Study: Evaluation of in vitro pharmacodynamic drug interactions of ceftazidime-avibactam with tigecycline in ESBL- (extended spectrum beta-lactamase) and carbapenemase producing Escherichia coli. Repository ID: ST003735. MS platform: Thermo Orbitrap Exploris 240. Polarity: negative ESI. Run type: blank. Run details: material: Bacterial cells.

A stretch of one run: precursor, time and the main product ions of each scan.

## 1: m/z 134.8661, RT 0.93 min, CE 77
{"peak_list": [[134.866, 999], [99.926, 10]]}

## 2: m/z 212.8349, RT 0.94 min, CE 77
{"peak_list": [[114.936, 999], [123.902, 275], [212.835, 95], [197.995, 50]]}

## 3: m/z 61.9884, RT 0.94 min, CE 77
{"peak_list": [[61.988, 999], [45.994, 64]]}

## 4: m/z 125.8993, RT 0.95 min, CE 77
{"peak_list": [[125.900, 999], [71.517, 12], [43.326, 11], [48.153, 11], [79.975, 10]]}

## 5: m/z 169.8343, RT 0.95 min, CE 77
{"peak_list": [[134.866, 999], [132.868, 330], [169.834, 200]]}

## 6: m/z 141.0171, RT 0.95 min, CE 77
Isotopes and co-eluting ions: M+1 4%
{"peak_list": [[59.014, 999], [114.626, 15], [44.133, 14]]}

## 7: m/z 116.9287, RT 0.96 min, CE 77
{"peak_list": [[116.929, 999], [99.926, 336], [112.291, 33], [106.610, 31], [55.465, 29], [106.188, 25]]}

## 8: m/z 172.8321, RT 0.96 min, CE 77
{"peak_list": [[172.831, 999], [154.948, 705], [76.970, 195], [43.014, 37]]}

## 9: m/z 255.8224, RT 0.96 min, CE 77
{"peak_list": [[219.846, 999], [100.137, 90]]}

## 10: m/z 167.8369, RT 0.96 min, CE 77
{"peak_list": [[132.868, 999], [167.837, 155]]}

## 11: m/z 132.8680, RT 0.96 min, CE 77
{"peak_list": [[132.868, 999], [132.841, 8], [132.834, 5]]}

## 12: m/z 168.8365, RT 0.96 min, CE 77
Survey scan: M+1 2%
{"peak_list": [[168.837, 999], [134.866, 105], [69.010, 50], [85.000, 35], [82.874, 30], [127.109, 29]]}
